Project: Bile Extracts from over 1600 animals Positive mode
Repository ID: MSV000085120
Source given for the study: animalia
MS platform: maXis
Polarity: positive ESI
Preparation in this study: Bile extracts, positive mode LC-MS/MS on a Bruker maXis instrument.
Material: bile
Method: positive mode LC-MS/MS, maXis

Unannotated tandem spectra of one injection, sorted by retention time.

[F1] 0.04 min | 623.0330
331.9532:13 393.9694:22 413.9753:17 415.9721:14 455.9872:22 475.9933:24 477.9896:39 540.0057:100 558.0174:30 623.0311:91

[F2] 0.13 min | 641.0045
163.0963:19 274.8753:17 459.2433:21 486.5164:20 553.0627:18 581.9948:29 602.0270:100 603.0229:41

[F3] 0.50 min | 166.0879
102.0484:2 103.0578:85 104.0618:10 107.0529:3 118.0694:2 119.0761:3 120.0830:100 121.0857:12

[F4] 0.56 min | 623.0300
393.9694:22 413.9757:15 415.9729:14 455.9893:17 475.9919:24 477.9882:39 540.0065:100 541.0090:13 558.0163:30 623.0317:85

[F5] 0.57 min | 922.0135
173.0392:2 246.0621:2 305.1443:2 372.0634:2 622.0217:3 677.9943:2 789.9978:4 922.0100:100

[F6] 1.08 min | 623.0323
393.9712:21 413.9743:17 415.9714:16 455.9865:20 475.9957:27 477.9890:39 540.0052:100 541.0081:14 558.0161:32 623.0315:92

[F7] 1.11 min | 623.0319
331.9539:14 393.9703:27 413.9760:15 415.9716:16 455.9872:21 475.9952:29 477.9904:43 540.0065:100 558.0184:31 623.0322:97

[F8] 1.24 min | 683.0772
207.9614:2 379.9381:2 476.0019:2 539.9236:4 540.0021:12 621.8328:4 622.0306:100 622.9619:4 623.0331:11 624.0397:4

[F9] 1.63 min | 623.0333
393.9707:24 413.9774:16 415.9724:17 455.9871:21 475.9935:24 477.9902:44 540.0056:100 541.0118:14 558.0164:39 623.0316:91

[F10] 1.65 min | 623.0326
331.9551:15 393.9689:25 413.9756:14 415.9709:16 455.9868:21 475.9977:23 477.9891:41 540.0067:100 558.0175:39 623.0321:96

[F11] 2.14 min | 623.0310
331.9534:12 393.9684:21 413.9747:16 415.9720:16 455.9869:20 475.9924:23 477.9896:37 540.0066:100 558.0156:31 623.0320:88

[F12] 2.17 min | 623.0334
393.9689:25 413.9738:14 415.9717:15 455.9869:23 475.9943:21 477.9885:37 540.0042:100 541.0090:13 558.0157:35 623.0322:93

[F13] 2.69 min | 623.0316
331.9532:14 393.9700:28 413.9782:15 415.9718:15 455.9876:22 475.9942:27 477.9892:41 540.0054:100 558.0175:34 623.0316:93

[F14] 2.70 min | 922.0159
226.0267:2 301.0084:3 301.0688:29 302.0739:6 303.0736:2 565.9300:3 677.9844:3 790.0036:2 922.0195:100

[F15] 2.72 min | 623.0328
331.9532:12 393.9708:22 413.9779:14 415.9699:16 455.9899:18 475.9931:22 477.9874:34 540.0076:100 558.0169:31 623.0327:86

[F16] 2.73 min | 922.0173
212.9186:1 301.0749:16 302.0803:3 342.9389:1 549.9984:1 622.0358:2 667.8135:1 789.9750:1 828.2875:1 922.0145:100

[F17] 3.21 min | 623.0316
393.9708:26 413.9748:14 415.9726:15 455.9875:21 475.9924:23 477.9897:37 540.0062:100 541.0087:14 558.0158:29 623.0311:91

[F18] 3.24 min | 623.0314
331.9526:13 393.9699:24 413.9748:14 415.9745:15 455.9859:20 475.9932:22 477.9879:45 540.0060:100 558.0165:34 623.0302:91

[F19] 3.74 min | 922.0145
159.0765:2 301.1505:3 421.1655:2 534.9615:2 588.7092:2 677.9838:4 782.2665:2 789.9561:3 796.8325:2 922.0149:100

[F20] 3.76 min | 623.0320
331.9513:11 393.9700:21 413.9766:14 415.9686:15 455.9884:22 475.9914:22 477.9881:42 540.0060:100 558.0187:35 623.0322:84

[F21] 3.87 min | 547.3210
153.0479:2 159.0995:2 421.2802:2 421.3223:2 422.1115:2 422.1813:2 422.3032:37 423.3086:11 424.2838:4 547.3205:100

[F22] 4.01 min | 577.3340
133.1082:29 293.2168:21 319.2381:22 321.9426:26 333.1819:25 452.2501:53 452.3170:100 453.2858:21 541.9675:23

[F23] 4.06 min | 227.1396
97.0322:76 98.0328:10 114.0579:38 115.0501:5 129.0685:31 130.0732:5 140.0391:5 157.0633:100 158.0701:8 159.0950:5

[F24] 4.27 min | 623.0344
331.9536:14 393.9706:29 413.9754:16 415.9703:15 455.9875:22 475.9950:27 477.9889:41 540.0059:100 558.0178:37 623.0323:87

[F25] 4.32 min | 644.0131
337.2281:6 462.2728:7 518.1919:5 554.1200:5 554.2411:100 555.2034:11 555.2449:28 556.2481:11 572.2630:14 573.2515:5

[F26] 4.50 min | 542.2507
109.0665:5 114.0604:5 209.0421:5 213.1621:6 336.0310:5 390.8787:5 524.2205:7 539.2434:5 540.2424:5 542.2493:100

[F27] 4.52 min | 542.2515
134.9773:5 164.1146:4 208.0591:4 214.1148:4 467.2040:4 502.1411:4 524.2338:30 525.2384:7 540.2462:6 542.2474:100

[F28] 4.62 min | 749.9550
339.2689:4 464.2802:100 465.2845:31 466.2825:9 467.2867:2 482.2916:32 483.2944:10 484.2927:3

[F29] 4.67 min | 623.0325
393.9698:20 413.9763:15 415.9712:15 455.9874:19 475.9938:23 477.9883:38 540.0057:100 541.0081:11 558.0145:33 623.0324:95

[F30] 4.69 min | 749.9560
339.2662:4 464.2809:100 465.2853:28 466.2827:9 482.2923:13 483.2941:3

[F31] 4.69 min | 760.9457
464.2827:100 465.2822:31 466.2832:10 482.2900:9 486.2650:25 487.2658:7 504.2747:34 505.2767:7 522.2839:55 523.2866:18

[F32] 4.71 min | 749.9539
201.1656:2 208.0598:2 339.2618:4 464.2807:100 465.2845:25 466.2759:8 482.2915:10 483.2946:3

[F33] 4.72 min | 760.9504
464.2827:100 465.2831:27 466.2817:13 482.2902:11 486.2630:19 487.2621:6 504.2712:37 505.2777:9 522.2862:54 523.2924:14

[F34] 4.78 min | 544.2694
125.0964:4 140.0683:3 333.2556:2 526.2499:4 528.2267:2 538.2345:2 541.2615:2 542.2430:5 542.3014:2 544.2660:100

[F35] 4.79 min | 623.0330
393.9710:25 413.9765:18 415.9713:17 455.9890:19 475.9942:28 477.9917:40 540.0069:100 541.0099:14 558.0179:35 623.0333:86

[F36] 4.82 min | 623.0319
351.9580:13 393.9697:24 413.9780:15 415.9735:17 455.9854:20 475.9920:26 477.9865:39 540.0063:100 558.0178:36 623.0334:100

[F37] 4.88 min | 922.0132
195.1301:3 199.1253:3 279.0702:3 299.1595:2 522.1995:3 522.2358:4 544.2851:4 677.9583:6 789.9615:5 922.0148:100

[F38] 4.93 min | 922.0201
165.0771:3 422.2134:3 523.2222:3 544.2776:6 558.2483:3 677.9778:3 919.1269:4 922.0125:100

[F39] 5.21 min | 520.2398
133.1112:3 148.0027:4 486.2172:3 486.2730:4 502.1489:3 502.2351:13 503.2407:4 505.2192:2 518.1863:2 520.2432:100

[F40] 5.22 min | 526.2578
131.0903:2 148.0074:1 177.1625:1 199.1492:1 205.1626:1 407.3431:1 489.2036:1 524.1674:1 524.2357:2 526.2569:100

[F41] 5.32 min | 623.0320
393.9713:22 413.9770:16 415.9707:17 455.9872:19 475.9946:25 477.9897:36 540.0043:98 541.0101:12 558.0182:33 623.0327:100

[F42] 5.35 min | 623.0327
331.9557:14 393.9718:19 413.9768:13 455.9839:20 475.9924:23 477.9893:38 540.0058:100 541.0068:11 558.0204:28 623.0331:91

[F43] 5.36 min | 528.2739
95.0949:2 121.1032:2 148.0095:1 159.1051:2 315.0673:1 422.9815:1 507.2478:2 526.1983:3 526.2542:6 528.2715:100

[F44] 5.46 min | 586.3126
148.0019:5 393.9637:6 489.2716:5 528.2698:13 557.9954:5 558.0337:5 584.3179:13 586.3164:100

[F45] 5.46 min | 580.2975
142.9409:18 173.1457:5 185.1363:11 391.0381:5 410.1043:5 544.2762:9 562.2809:28 563.2678:9 578.2689:11 580.2942:100

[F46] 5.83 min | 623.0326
331.9514:14 393.9684:24 413.9747:14 415.9694:13 455.9882:18 475.9949:23 477.9891:40 540.0037:100 558.0142:31 623.0315:82

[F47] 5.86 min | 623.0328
331.9535:13 393.9701:24 413.9756:15 415.9691:16 455.9885:19 475.9940:23 477.9895:36 540.0056:100 558.0138:32 623.0341:91

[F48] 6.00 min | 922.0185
140.0603:6 169.0283:6 437.2662:6 463.2152:5 482.2548:11 677.1807:5 789.9977:5 922.0087:100

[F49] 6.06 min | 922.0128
104.1041:5 135.0087:6 301.1513:6 485.2867:6 486.2713:5 543.9596:5 544.3273:5 544.3632:5 677.9815:5 922.0195:100

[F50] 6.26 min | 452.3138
133.1072:7 153.1208:7 175.1287:6 180.8711:6 257.1951:8 280.3004:100 281.2577:9 281.3028:14 298.3116:27 339.2104:6

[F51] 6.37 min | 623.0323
331.9546:15 393.9689:24 413.9749:17 415.9721:16 455.9899:20 475.9924:30 477.9893:49 540.0048:100 558.0159:37 623.0330:98

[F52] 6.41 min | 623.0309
331.9533:17 393.9683:22 415.9709:15 455.9877:16 475.9925:22 477.9886:43 540.0046:100 541.0075:13 558.0194:35 623.0319:95

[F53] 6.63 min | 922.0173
134.9835:7 135.0097:6 184.0769:10 204.0810:6 301.1354:24 301.1975:8 302.1441:13 660.4724:6 725.5500:6 922.0159:100

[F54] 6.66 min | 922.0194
135.0036:6 301.1426:29 377.9680:4 444.2245:5 503.1890:5 666.3986:4 806.2546:4 922.0184:100

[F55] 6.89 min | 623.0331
393.9717:27 413.9769:15 415.9710:18 455.9868:24 475.9941:26 477.9907:48 540.0059:100 541.0079:16 558.0168:37 623.0341:89

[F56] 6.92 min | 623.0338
331.9554:14 393.9710:29 413.9766:19 415.9726:16 455.9846:18 475.9930:21 477.9884:35 540.0051:100 558.0199:33 623.0311:92

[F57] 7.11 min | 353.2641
96.0868:4 125.0060:14 147.0809:6 184.0760:100 185.0779:9 198.1105:4 264.2672:39 311.1985:4

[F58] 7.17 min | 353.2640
96.0780:5 98.9832:5 107.0933:5 125.0020:14 146.1018:4 184.0751:100 185.0801:8 226.2609:4 264.2664:47 265.2712:8

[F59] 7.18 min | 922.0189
226.9468:9 244.9719:6 304.1945:6 304.2273:6 304.2576:18 410.8474:7 615.9655:6 644.0020:51 789.9923:6 922.0220:100

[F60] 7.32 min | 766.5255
184.0748:100 185.0766:6 339.2846:17 339.3187:6 340.2754:8 341.2968:8 502.2429:5 625.4763:14 625.5323:24 626.5402:12

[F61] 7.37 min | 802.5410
125.0074:5 146.9826:17 184.0251:5 184.0767:100 185.0805:6 619.4688:10 620.4587:5 743.4711:6 743.5118:6 802.5380:8

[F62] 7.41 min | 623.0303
331.9567:12 393.9710:23 413.9718:16 415.9727:13 455.9903:17 475.9918:21 477.9871:42 540.0076:100 558.0138:33 623.0314:86

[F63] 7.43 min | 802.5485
135.0044:5 146.9845:20 184.0755:100 599.4565:4 619.4720:12 621.4783:6 743.4515:7 745.4105:5 745.4860:5 802.5432:7

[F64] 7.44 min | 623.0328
351.9589:15 393.9704:28 413.9776:20 415.9724:19 455.9857:21 475.9925:29 477.9907:48 540.0048:93 558.0133:33 623.0297:100

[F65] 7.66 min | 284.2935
95.0880:2 102.0719:3 102.0948:6 116.1114:4 130.1280:3 158.1500:2 172.1642:2 177.1652:3 186.1821:4 284.2920:100

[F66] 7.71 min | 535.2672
463.2479:3 463.2872:3 464.2755:3 476.2609:5 477.2645:4 506.2336:2 507.1837:2 507.2789:9 520.2564:2 535.2652:100

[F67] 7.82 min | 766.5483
146.9834:29 184.0736:100 340.2815:6 341.3053:9 561.4760:9 583.4705:13 584.4600:7 623.5074:7 625.5207:17 707.4639:6

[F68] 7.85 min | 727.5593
146.9800:31 184.0748:100 421.2328:14 523.4724:16 542.4730:20 543.4868:14 544.5007:22 668.4617:15 668.4947:16 669.4992:14

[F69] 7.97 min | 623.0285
331.9511:15 393.9661:20 413.9780:18 415.9775:16 455.9836:28 475.9884:19 477.9903:42 540.0064:94 558.0164:40 623.0277:100

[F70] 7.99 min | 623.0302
331.9541:16 393.9726:24 413.9743:19 455.9843:25 475.9946:24 477.9825:56 540.0056:100 541.0073:16 558.0179:43 623.0359:88

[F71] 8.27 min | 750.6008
146.9823:2 184.0725:2 189.0188:2 301.1403:14 302.1445:3 413.2635:100 414.2661:24 415.2682:3 571.4638:2 611.5281:2

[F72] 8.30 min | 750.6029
146.9818:7 184.0727:7 189.0146:4 301.1387:13 413.2635:100 414.2634:23 415.2633:6 549.4922:4 571.4699:5 695.4620:4

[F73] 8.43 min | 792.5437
146.9854:16 164.0106:39 184.0723:100 597.4840:11 649.5049:20 651.5287:14 721.4915:13 747.4843:16 780.5354:20 790.5328:29

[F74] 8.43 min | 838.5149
146.9831:48 184.0740:100 185.0768:21 226.9538:36 575.5029:17 597.4634:25 721.4855:27 722.4824:12 780.5560:47 781.5591:18

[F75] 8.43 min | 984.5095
146.9802:42 200.9507:17 597.4951:25 721.4155:14 721.4919:27 722.4493:12 780.5608:100 781.4493:13 781.5585:26 782.5626:15

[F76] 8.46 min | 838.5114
125.0036:9 146.9831:42 184.0736:100 226.9451:21 597.4756:20 598.4952:15 721.4711:19 722.4869:9 780.5405:35 781.5521:30

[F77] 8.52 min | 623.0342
331.9505:13 373.9692:10 393.9670:21 413.9738:16 415.9703:16 455.9921:24 475.9926:19 477.9890:35 540.0057:100 558.0161:35

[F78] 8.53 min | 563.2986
135.0074:3 158.9682:5 184.8898:3 226.9528:13 462.2462:3 476.2366:3 476.2670:4 535.2667:22 536.2855:11 563.3016:100

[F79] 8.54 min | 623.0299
287.9533:13 393.9706:25 415.9695:19 455.9867:26 475.9968:26 477.9917:46 540.0092:100 541.0076:12 558.0211:30 623.0330:81

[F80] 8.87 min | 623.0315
216.9243:33 393.9704:24 413.9730:21 415.9696:21 455.9826:19 477.9885:40 540.0098:93 541.0052:20 558.0173:41 623.0352:100

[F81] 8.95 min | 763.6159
146.9854:6 158.9675:4 184.0736:100 185.0770:19 186.0843:9 216.9202:5 226.9505:13 395.2758:14 396.2673:6 763.6132:12

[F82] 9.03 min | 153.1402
96.0846:9 98.0848:10 110.0847:5 111.0956:5 125.1128:10 153.1415:100

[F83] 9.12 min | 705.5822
184.0751:54 200.9510:23 226.9545:99 333.1966:19 337.2390:40 430.9084:16 702.5585:27 703.4507:16 703.5616:34 705.5763:100

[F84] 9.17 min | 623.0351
216.9224:35 226.9487:23 393.9678:38 415.9674:20 455.9897:39 475.9983:25 477.9885:42 540.0085:100 558.0024:29 623.0406:100

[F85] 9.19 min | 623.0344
216.9211:28 226.9530:47 393.9653:37 413.9807:18 455.9868:18 475.9934:23 477.9893:48 540.0095:100 558.0176:32 623.0354:95

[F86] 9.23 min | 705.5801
158.9653:16 216.9217:9 226.9529:45 333.2042:16 334.2081:9 337.2311:100 338.2369:21 339.2509:9 703.5574:12 705.5814:66

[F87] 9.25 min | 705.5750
158.9646:17 200.9538:17 226.9520:56 333.1934:12 334.2020:13 335.2173:17 337.2314:100 338.2418:25 703.5552:20 705.5742:72

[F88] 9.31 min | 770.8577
135.0054:13 146.9806:12 158.9648:20 184.0722:11 200.9540:13 216.9290:9 226.9527:100 270.9813:9 294.9344:9 362.9252:18

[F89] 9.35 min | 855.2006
158.9693:10 200.9461:11 216.9146:17 218.9181:14 226.9527:31 243.9384:14 244.9782:10 310.9118:11 378.9178:15 855.2005:100

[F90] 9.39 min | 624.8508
158.9664:9 216.9203:12 226.9477:12 393.9718:8 477.9934:9 540.0143:17 560.5020:27 621.8959:7 622.0274:100 623.0397:20

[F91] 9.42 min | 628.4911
135.0059:7 158.9656:6 200.9509:11 216.9250:10 218.9250:12 226.9578:20 560.4942:100 561.4830:24 561.5248:22 562.5048:7

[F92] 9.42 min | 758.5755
158.9660:3 184.0128:2 184.0751:100 185.0803:5 216.9238:11 218.9197:3 226.9548:18 352.8950:3 362.9323:2 421.2300:3

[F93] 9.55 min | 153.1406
96.0470:5 96.0822:19 111.0949:8 116.0382:5 123.0956:6 125.1110:6 153.1423:100

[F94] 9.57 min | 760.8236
158.9656:8 184.0745:100 185.0741:8 186.0718:3 200.9568:6 216.9225:23 218.9219:6 226.9521:32 395.2779:6 420.8810:4

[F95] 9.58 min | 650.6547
158.9650:11 200.9454:11 223.1331:10 226.9465:16 252.2647:16 264.2673:100 265.2702:27 282.2740:19 283.2852:6 292.3015:9

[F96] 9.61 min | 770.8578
135.0064:7 158.9629:21 184.0745:9 200.9505:11 216.9259:14 226.9512:100 237.2410:4 294.9406:11 362.9306:18 563.5001:5

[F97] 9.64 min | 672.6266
135.0072:12 158.9708:4 200.9537:13 203.0767:3 216.9216:9 226.9556:11 262.9460:4 274.8792:3 336.9351:4 672.6288:100

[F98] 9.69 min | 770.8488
158.9629:24 184.0718:5 216.9190:5 226.9502:100 227.9576:5 244.9813:5 294.9434:9 362.9273:14 430.8526:5 430.9113:10

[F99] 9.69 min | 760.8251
158.9639:5 184.0730:100 185.0786:9 200.9515:5 216.9254:17 226.9510:50 352.9018:6 354.9003:4 362.9250:4 420.8951:4

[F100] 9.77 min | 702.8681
158.9648:23 216.9263:5 226.9524:100 294.9409:4 321.2477:4 335.2207:14 336.2079:4 337.2176:9 337.2331:10 362.9160:4

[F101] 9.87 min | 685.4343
685.4333:100

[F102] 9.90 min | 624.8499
158.9657:24 216.9238:26 218.9228:9 226.9526:52 477.9918:7 540.0098:31 558.0209:6 621.9348:10 622.0273:100 623.0348:20

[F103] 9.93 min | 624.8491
158.9624:12 216.9233:28 218.9185:5 226.9517:38 421.2229:6 477.9901:5 539.9982:11 558.0004:8 622.0313:100 623.0316:17

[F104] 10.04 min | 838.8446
158.9660:20 216.9256:7 226.8991:5 226.9541:100 227.9587:5 362.8777:7 362.9206:17 363.9320:4 430.9058:16 498.9146:6

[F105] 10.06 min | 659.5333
291.1910:100 292.1264:2 292.1963:17 293.2080:6 659.5320:30

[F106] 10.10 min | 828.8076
158.9626:13 162.0495:14 200.9556:13 216.9196:35 218.9240:17 226.9506:100 352.8958:31 362.9308:11 420.8839:12 422.8768:18

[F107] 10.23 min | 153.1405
96.0864:11 98.0884:6 125.1009:4 126.1169:4 153.1398:100

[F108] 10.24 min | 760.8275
135.0048:11 158.9659:37 184.0405:8 184.0740:92 216.9229:56 218.9224:25 226.9530:100 294.9272:12 352.8929:13 420.8701:9

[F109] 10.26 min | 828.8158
158.9660:14 200.9549:20 216.9247:48 218.9190:16 226.9525:100 294.9428:9 352.8852:34 362.9248:15 420.8852:21 422.8813:9

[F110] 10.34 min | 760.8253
158.9632:30 184.0730:97 200.9532:13 216.9231:61 218.9180:18 226.9496:100 294.9347:13 352.8987:19 362.9306:15 393.2557:12

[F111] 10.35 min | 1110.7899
158.9677:16 226.9491:100 294.9467:10 336.9232:9 362.9290:48 421.2328:10 430.9075:48 498.8824:13 566.8840:25 634.8783:12

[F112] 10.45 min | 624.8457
135.0051:7 158.9657:22 200.9530:6 216.9214:38 218.9245:12 226.9523:39 476.0021:7 540.0064:19 622.0243:100 623.0210:22

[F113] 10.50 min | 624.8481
158.9656:20 216.9250:26 218.9198:14 226.9511:39 421.2285:9 477.9906:11 540.0031:21 558.0248:9 622.0288:100 623.0300:19

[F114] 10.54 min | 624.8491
158.9671:10 216.9210:16 218.9265:5 226.9521:26 477.9855:9 540.0176:14 558.0078:6 621.9371:10 622.0324:100 623.0298:17

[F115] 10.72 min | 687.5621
226.9589:16 317.1714:20 317.2051:100 318.2041:22 319.2203:63 685.3984:28 685.4361:32 685.5078:15 685.5563:54 687.5579:23

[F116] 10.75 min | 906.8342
158.9657:18 200.9525:4 226.9500:100 270.9784:4 294.9368:14 362.9242:42 430.9157:27 448.9355:4 498.8975:6 566.8823:7

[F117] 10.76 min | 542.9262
135.0051:100 136.0102:8 153.0093:6 158.9690:15 200.9522:47 212.9839:6 226.9542:6 256.2609:6 270.9719:32 283.2787:5

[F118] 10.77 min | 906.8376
158.9679:14 226.8975:5 226.9524:100 270.9755:5 294.9392:11 298.0233:6 362.8579:4 362.9301:34 430.9117:37 498.9000:5
